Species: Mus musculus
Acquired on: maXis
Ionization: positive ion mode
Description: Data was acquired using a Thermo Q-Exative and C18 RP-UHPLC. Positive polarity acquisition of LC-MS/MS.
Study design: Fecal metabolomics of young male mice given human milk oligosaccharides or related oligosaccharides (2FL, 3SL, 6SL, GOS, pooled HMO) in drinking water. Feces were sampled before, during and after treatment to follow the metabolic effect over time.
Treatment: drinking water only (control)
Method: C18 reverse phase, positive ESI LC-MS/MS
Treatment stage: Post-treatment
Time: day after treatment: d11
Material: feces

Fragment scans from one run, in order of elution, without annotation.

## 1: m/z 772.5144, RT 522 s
m/z 233.178, int 2; m/z 303.144, int 2; m/z 361.186, int 2; m/z 419.226, int 2; m/z 447.296, int 3; m/z 743.508, int 2; m/z 744.018, int 2; m/z 747.482, int 2; m/z 748.166, int 2; m/z 772.514, int 100

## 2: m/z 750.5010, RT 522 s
m/z 375.198, int 2; m/z 389.250, int 2; m/z 433.244, int 2; m/z 447.299, int 3; m/z 721.496, int 2; m/z 747.490, int 7; m/z 747.824, int 8; m/z 748.168, int 6; m/z 748.487, int 3; m/z 750.500, int 100

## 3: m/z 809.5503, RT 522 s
m/z 117.092, int 3; m/z 233.178, int 2; m/z 400.262, int 2; m/z 493.297, int 2; m/z 505.342, int 2; m/z 551.351, int 2; m/z 563.387, int 2; m/z 806.534, int 3; m/z 807.017, int 2; m/z 809.549, int 100

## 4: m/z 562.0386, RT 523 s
m/z 205.008, int 13; m/z 211.127, int 12; m/z 275.054, int 12; m/z 349.191, int 18; m/z 351.725, int 14; m/z 373.241, int 12; m/z 447.296, int 23; m/z 448.316, int 15; m/z 505.347, int 13; m/z 562.036, int 100

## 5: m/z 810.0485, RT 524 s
m/z 87.046, int 3; m/z 133.084, int 3; m/z 158.131, int 3; m/z 175.134, int 3; m/z 319.168, int 3; m/z 331.219, int 4; m/z 447.299, int 3; m/z 807.002, int 3; m/z 808.520, int 9; m/z 810.048, int 100

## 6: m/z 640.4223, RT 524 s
m/z 117.090, int 13; m/z 144.075, int 7; m/z 177.110, int 7; m/z 301.210, int 6; m/z 447.292, int 7; m/z 491.292, int 6; m/z 496.280, int 7; m/z 585.392, int 5; m/z 637.730, int 11; m/z 640.422, int 100

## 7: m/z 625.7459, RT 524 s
m/z 175.133, int 12; m/z 233.175, int 7; m/z 433.277, int 8; m/z 447.288, int 12; m/z 540.999, int 7; m/z 556.332, int 7; m/z 622.026, int 17; m/z 623.041, int 23; m/z 623.383, int 13; m/z 625.745, int 100

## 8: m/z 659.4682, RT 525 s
m/z 117.093, int 38; m/z 175.134, int 47; m/z 313.201, int 61; m/z 389.254, int 67; m/z 429.285, int 35; m/z 447.297, int 100; m/z 448.299, int 40; m/z 505.336, int 98; m/z 563.376, int 49; m/z 621.422, int 56

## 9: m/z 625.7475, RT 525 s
m/z 117.090, int 10; m/z 133.089, int 5; m/z 313.201, int 6; m/z 389.255, int 6; m/z 570.733, int 5; m/z 622.028, int 6; m/z 622.712, int 6; m/z 623.035, int 23; m/z 624.047, int 10; m/z 625.745, int 100

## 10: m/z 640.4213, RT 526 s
m/z 117.094, int 5; m/z 133.087, int 6; m/z 313.209, int 6; m/z 389.248, int 5; m/z 393.211, int 5; m/z 505.332, int 5; m/z 513.309, int 6; m/z 571.857, int 6; m/z 585.401, int 8; m/z 640.420, int 100

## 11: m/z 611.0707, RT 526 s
m/z 117.088, int 6; m/z 177.110, int 6; m/z 393.210, int 10; m/z 447.269, int 5; m/z 505.810, int 6; m/z 587.041, int 6; m/z 608.385, int 7; m/z 608.714, int 6; m/z 609.049, int 5; m/z 611.070, int 100

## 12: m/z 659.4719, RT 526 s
m/z 175.136, int 48; m/z 233.181, int 39; m/z 313.202, int 48; m/z 331.215, int 40; m/z 389.253, int 73; m/z 390.256, int 45; m/z 447.297, int 68; m/z 505.341, int 100; m/z 563.380, int 67; m/z 621.429, int 49

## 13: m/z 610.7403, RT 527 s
m/z 117.092, int 5; m/z 255.161, int 5; m/z 437.241, int 5; m/z 447.303, int 5; m/z 503.324, int 4; m/z 567.349, int 5; m/z 608.051, int 5; m/z 608.382, int 5; m/z 608.731, int 6; m/z 610.737, int 100

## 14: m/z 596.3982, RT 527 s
m/z 117.094, int 14; m/z 175.134, int 9; m/z 177.107, int 7; m/z 389.260, int 8; m/z 447.292, int 6; m/z 506.344, int 7; m/z 509.302, int 7; m/z 582.370, int 6; m/z 593.702, int 10; m/z 596.397, int 100

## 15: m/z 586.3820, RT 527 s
m/z 117.090, int 15; m/z 375.247, int 16; m/z 389.248, int 33; m/z 447.293, int 20; m/z 505.334, int 17; m/z 563.370, int 21; m/z 567.039, int 16; m/z 567.386, int 15; m/z 581.358, int 18; m/z 586.381, int 100

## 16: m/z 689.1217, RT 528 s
m/z 89.063, int 5; m/z 133.088, int 4; m/z 629.423, int 6; m/z 629.762, int 5; m/z 630.089, int 4; m/z 634.096, int 4; m/z 686.098, int 5; m/z 686.439, int 5; m/z 686.773, int 5; m/z 689.122, int 100

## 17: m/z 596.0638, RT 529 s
m/z 87.043, int 8; m/z 329.199, int 5; m/z 331.203, int 5; m/z 349.189, int 5; m/z 393.219, int 8; m/z 509.293, int 7; m/z 582.370, int 5; m/z 593.380, int 5; m/z 593.708, int 7; m/z 596.062, int 100

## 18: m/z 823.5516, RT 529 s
m/z 117.091, int 5; m/z 157.122, int 4; m/z 175.134, int 2; m/z 447.265, int 4; m/z 447.302, int 3; m/z 563.383, int 3; m/z 637.378, int 2; m/z 811.500, int 2; m/z 821.016, int 2; m/z 823.548, int 100

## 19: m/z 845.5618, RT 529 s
m/z 108.085, int 4; m/z 175.135, int 5; m/z 186.124, int 3; m/z 389.329, int 3; m/z 447.298, int 5; m/z 739.466, int 3; m/z 816.571, int 3; m/z 842.285, int 3; m/z 842.608, int 3; m/z 845.560, int 100

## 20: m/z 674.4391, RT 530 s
m/z 437.240, int 4; m/z 615.070, int 6; m/z 641.439, int 3; m/z 641.942, int 4; m/z 670.449, int 4; m/z 670.956, int 16; m/z 671.459, int 18; m/z 671.953, int 7; m/z 672.458, int 5; m/z 674.438, int 100

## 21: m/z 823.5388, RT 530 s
m/z 115.074, int 3; m/z 175.131, int 2; m/z 289.129, int 2; m/z 405.211, int 2; m/z 447.288, int 3; m/z 505.322, int 2; m/z 695.428, int 2; m/z 794.531, int 2; m/z 795.045, int 2; m/z 823.538, int 100

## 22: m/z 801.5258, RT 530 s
m/z 115.073, int 2; m/z 117.090, int 4; m/z 175.132, int 2; m/z 186.122, int 3; m/z 419.222, int 2; m/z 447.283, int 3; m/z 709.434, int 3; m/z 772.526, int 2; m/z 799.473, int 2; m/z 801.525, int 100

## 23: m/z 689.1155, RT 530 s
m/z 117.091, int 7; m/z 144.079, int 10; m/z 166.094, int 7; m/z 447.290, int 9; m/z 505.328, int 8; m/z 621.408, int 10; m/z 629.420, int 13; m/z 630.077, int 9; m/z 634.420, int 8; m/z 689.112, int 100

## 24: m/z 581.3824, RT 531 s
m/z 87.043, int 6; m/z 117.092, int 6; m/z 133.088, int 5; m/z 349.183, int 7; m/z 363.201, int 5; m/z 367.220, int 6; m/z 371.239, int 6; m/z 490.287, int 8; m/z 579.357, int 6; m/z 581.379, int 100

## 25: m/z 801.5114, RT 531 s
m/z 103.035, int 2; m/z 117.087, int 2; m/z 157.120, int 2; m/z 175.131, int 2; m/z 233.169, int 2; m/z 291.212, int 2; m/z 709.427, int 2; m/z 773.508, int 3; m/z 774.006, int 2; m/z 801.511, int 100

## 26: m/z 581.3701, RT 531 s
m/z 331.197, int 4; m/z 346.696, int 4; m/z 350.184, int 5; m/z 363.193, int 4; m/z 380.232, int 5; m/z 382.831, int 4; m/z 448.299, int 6; m/z 561.368, int 4; m/z 579.350, int 8; m/z 581.369, int 100

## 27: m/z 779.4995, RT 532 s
m/z 103.040, int 2; m/z 117.088, int 3; m/z 137.107, int 2; m/z 233.170, int 2; m/z 317.152, int 2; m/z 375.192, int 3; m/z 722.461, int 2; m/z 750.494, int 2; m/z 751.014, int 3; m/z 779.498, int 100

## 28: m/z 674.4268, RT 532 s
m/z 117.089, int 9; m/z 175.127, int 4; m/z 615.064, int 4; m/z 629.343, int 3; m/z 670.452, int 3; m/z 670.943, int 15; m/z 671.450, int 10; m/z 671.952, int 6; m/z 672.677, int 4; m/z 674.427, int 100

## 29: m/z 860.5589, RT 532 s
m/z 108.080, int 4; m/z 117.088, int 3; m/z 215.142, int 4; m/z 233.167, int 4; m/z 244.161, int 3; m/z 291.213, int 2; m/z 505.324, int 3; m/z 823.521, int 3; m/z 857.023, int 3; m/z 860.559, int 100

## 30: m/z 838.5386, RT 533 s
m/z 117.087, int 3; m/z 133.085, int 2; m/z 175.131, int 2; m/z 177.108, int 2; m/z 380.238, int 2; m/z 389.233, int 2; m/z 667.402, int 3; m/z 777.496, int 2; m/z 781.836, int 2; m/z 838.539, int 100

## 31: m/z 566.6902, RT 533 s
m/z 117.086, int 7; m/z 158.961, int 9; m/z 284.288, int 7; m/z 313.196, int 7; m/z 431.261, int 8; m/z 447.280, int 17; m/z 487.301, int 7; m/z 505.321, int 6; m/z 552.333, int 7; m/z 566.686, int 100

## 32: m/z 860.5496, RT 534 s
m/z 117.088, int 7; m/z 186.115, int 5; m/z 233.175, int 4; m/z 361.179, int 4; m/z 505.316, int 7; m/z 790.458, int 4; m/z 794.525, int 5; m/z 817.029, int 4; m/z 829.504, int 4; m/z 860.548, int 100

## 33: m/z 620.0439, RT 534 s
m/z 393.957, int 14; m/z 405.230, int 12; m/z 411.972, int 12; m/z 415.957, int 20; m/z 449.259, int 12; m/z 477.975, int 18; m/z 479.225, int 12; m/z 539.991, int 24; m/z 557.999, int 13; m/z 620.044, int 100

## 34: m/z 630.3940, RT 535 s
m/z 175.127, int 6; m/z 177.104, int 5; m/z 389.233, int 6; m/z 419.221, int 5; m/z 447.241, int 5; m/z 447.743, int 5; m/z 627.709, int 10; m/z 628.036, int 5; m/z 628.367, int 5; m/z 630.391, int 100

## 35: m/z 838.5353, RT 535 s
m/z 117.088, int 3; m/z 157.098, int 3; m/z 226.940, int 3; m/z 447.276, int 4; m/z 505.329, int 3; m/z 564.367, int 2; m/z 737.455, int 2; m/z 786.510, int 3; m/z 787.013, int 2; m/z 838.535, int 100

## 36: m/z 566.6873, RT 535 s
m/z 158.962, int 13; m/z 226.942, int 11; m/z 311.288, int 10; m/z 368.198, int 8; m/z 418.240, int 8; m/z 479.257, int 9; m/z 502.306, int 10; m/z 516.298, int 8; m/z 551.331, int 11; m/z 566.684, int 100

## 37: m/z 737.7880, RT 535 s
m/z 89.057, int 5; m/z 175.127, int 9; m/z 354.189, int 5; m/z 637.386, int 6; m/z 678.092, int 6; m/z 699.449, int 12; m/z 699.961, int 11; m/z 735.459, int 17; m/z 735.962, int 18; m/z 737.789, int 100

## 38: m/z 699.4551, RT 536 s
m/z 117.087, int 2; m/z 255.151, int 1; m/z 313.184, int 1; m/z 389.236, int 1; m/z 447.280, int 2; m/z 448.282, int 1; m/z 483.292, int 1; m/z 505.313, int 1; m/z 563.363, int 1; m/z 699.455, int 100

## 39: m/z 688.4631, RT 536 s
m/z 117.087, int 55; m/z 175.125, int 31; m/z 233.170, int 35; m/z 331.201, int 37; m/z 389.239, int 100; m/z 447.282, int 76; m/z 505.322, int 59; m/z 563.359, int 67; m/z 621.404, int 39; m/z 679.440, int 44

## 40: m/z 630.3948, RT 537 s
m/z 117.086, int 5; m/z 133.084, int 5; m/z 175.128, int 5; m/z 313.192, int 7; m/z 389.237, int 5; m/z 447.281, int 5; m/z 627.707, int 6; m/z 628.380, int 6; m/z 628.876, int 4; m/z 630.391, int 100

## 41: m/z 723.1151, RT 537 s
m/z 133.082, int 3; m/z 157.119, int 3; m/z 469.260, int 4; m/z 481.242, int 4; m/z 490.776, int 4; m/z 663.748, int 6; m/z 669.379, int 4; m/z 720.961, int 4; m/z 721.466, int 49; m/z 723.113, int 100

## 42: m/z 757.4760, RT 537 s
m/z 99.079, int 2; m/z 115.072, int 3; m/z 117.085, int 3; m/z 331.169, int 4; m/z 505.315, int 2; m/z 563.343, int 2; m/z 728.473, int 2; m/z 728.978, int 3; m/z 729.484, int 3; m/z 757.477, int 100

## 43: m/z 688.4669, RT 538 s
m/z 117.088, int 72; m/z 175.129, int 63; m/z 313.191, int 48; m/z 331.203, int 42; m/z 371.229, int 34; m/z 389.241, int 83; m/z 447.280, int 100; m/z 505.322, int 86; m/z 563.360, int 75; m/z 621.406, int 42

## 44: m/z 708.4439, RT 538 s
m/z 99.078, int 6; m/z 115.075, int 5; m/z 144.071, int 6; m/z 166.086, int 7; m/z 177.104, int 6; m/z 565.336, int 5; m/z 670.442, int 7; m/z 670.943, int 9; m/z 706.447, int 17; m/z 708.445, int 100

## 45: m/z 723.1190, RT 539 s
m/z 133.084, int 11; m/z 177.106, int 11; m/z 188.096, int 14; m/z 205.137, int 8; m/z 663.429, int 9; m/z 663.766, int 8; m/z 664.079, int 9; m/z 668.090, int 9; m/z 721.467, int 48; m/z 723.119, int 100

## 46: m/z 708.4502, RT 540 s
m/z 117.088, int 6; m/z 133.085, int 6; m/z 175.127, int 6; m/z 371.230, int 5; m/z 505.315, int 5; m/z 535.330, int 5; m/z 542.332, int 5; m/z 649.091, int 7; m/z 706.454, int 14; m/z 708.448, int 100

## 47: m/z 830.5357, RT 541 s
m/z 108.084, int 2; m/z 117.089, int 3; m/z 175.132, int 2; m/z 186.124, int 3; m/z 361.179, int 2; m/z 621.414, int 2; m/z 679.465, int 2; m/z 771.146, int 2; m/z 802.532, int 2; m/z 830.536, int 100

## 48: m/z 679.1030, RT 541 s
m/z 99.079, int 5; m/z 117.091, int 8; m/z 133.083, int 5; m/z 175.129, int 8; m/z 349.179, int 5; m/z 393.198, int 5; m/z 417.244, int 5; m/z 461.285, int 5; m/z 521.306, int 6; m/z 679.101, int 100

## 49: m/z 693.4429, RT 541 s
m/z 103.040, int 3; m/z 115.073, int 3; m/z 166.090, int 3; m/z 177.111, int 3; m/z 403.248, int 5; m/z 447.282, int 4; m/z 461.282, int 3; m/z 520.821, int 3; m/z 634.416, int 6; m/z 693.440, int 100

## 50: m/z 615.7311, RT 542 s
m/z 117.089, int 7; m/z 175.130, int 7; m/z 313.193, int 6; m/z 329.238, int 15; m/z 371.238, int 8; m/z 389.246, int 5; m/z 477.258, int 4; m/z 482.303, int 4; m/z 505.323, int 7; m/z 615.729, int 100

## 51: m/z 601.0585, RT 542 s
m/z 89.057, int 5; m/z 117.089, int 6; m/z 133.083, int 4; m/z 175.132, int 7; m/z 389.245, int 7; m/z 421.236, int 4; m/z 447.288, int 7; m/z 465.263, int 4; m/z 505.322, int 5; m/z 601.053, int 100

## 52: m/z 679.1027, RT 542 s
m/z 115.075, int 4; m/z 117.088, int 6; m/z 133.083, int 3; m/z 393.198, int 4; m/z 425.259, int 4; m/z 495.265, int 3; m/z 676.406, int 4; m/z 677.421, int 3; m/z 677.457, int 4; m/z 679.100, int 100

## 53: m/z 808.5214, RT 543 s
m/z 99.079, int 2; m/z 103.038, int 2; m/z 108.084, int 2; m/z 117.091, int 3; m/z 447.286, int 2; m/z 563.365, int 2; m/z 621.411, int 2; m/z 679.458, int 2; m/z 780.016, int 2; m/z 808.522, int 100

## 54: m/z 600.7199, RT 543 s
m/z 117.088, int 5; m/z 175.131, int 5; m/z 371.234, int 5; m/z 389.245, int 9; m/z 447.287, int 6; m/z 483.289, int 9; m/z 537.318, int 6; m/z 595.359, int 6; m/z 598.403, int 5; m/z 600.717, int 100

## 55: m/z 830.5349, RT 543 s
m/z 108.082, int 3; m/z 115.073, int 3; m/z 117.088, int 2; m/z 133.084, int 3; m/z 175.130, int 3; m/z 448.288, int 3; m/z 767.456, int 3; m/z 772.487, int 3; m/z 786.849, int 4; m/z 830.535, int 100

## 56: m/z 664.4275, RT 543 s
m/z 133.084, int 4; m/z 177.111, int 4; m/z 361.208, int 3; m/z 391.228, int 3; m/z 447.282, int 3; m/z 463.275, int 3; m/z 579.365, int 4; m/z 625.367, int 3; m/z 661.741, int 3; m/z 664.426, int 100

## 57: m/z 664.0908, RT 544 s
m/z 87.041, int 3; m/z 117.088, int 3; m/z 133.084, int 4; m/z 419.256, int 3; m/z 463.284, int 3; m/z 505.323, int 3; m/z 553.315, int 3; m/z 651.428, int 4; m/z 661.404, int 4; m/z 664.090, int 100

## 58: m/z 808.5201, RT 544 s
m/z 99.080, int 2; m/z 117.091, int 3; m/z 161.079, int 2; m/z 233.171, int 2; m/z 389.245, int 2; m/z 433.239, int 2; m/z 563.359, int 2; m/z 665.392, int 2; m/z 780.012, int 2; m/z 808.520, int 100

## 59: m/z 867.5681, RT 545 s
m/z 117.093, int 4; m/z 133.083, int 3; m/z 151.080, int 3; m/z 186.117, int 3; m/z 233.169, int 3; m/z 447.293, int 3; m/z 609.374, int 4; m/z 864.549, int 4; m/z 865.211, int 3; m/z 867.569, int 100

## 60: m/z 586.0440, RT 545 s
m/z 115.072, int 4; m/z 117.090, int 5; m/z 389.247, int 5; m/z 391.223, int 4; m/z 477.292, int 4; m/z 505.325, int 5; m/z 565.860, int 5; m/z 569.820, int 4; m/z 584.354, int 5; m/z 586.041, int 100
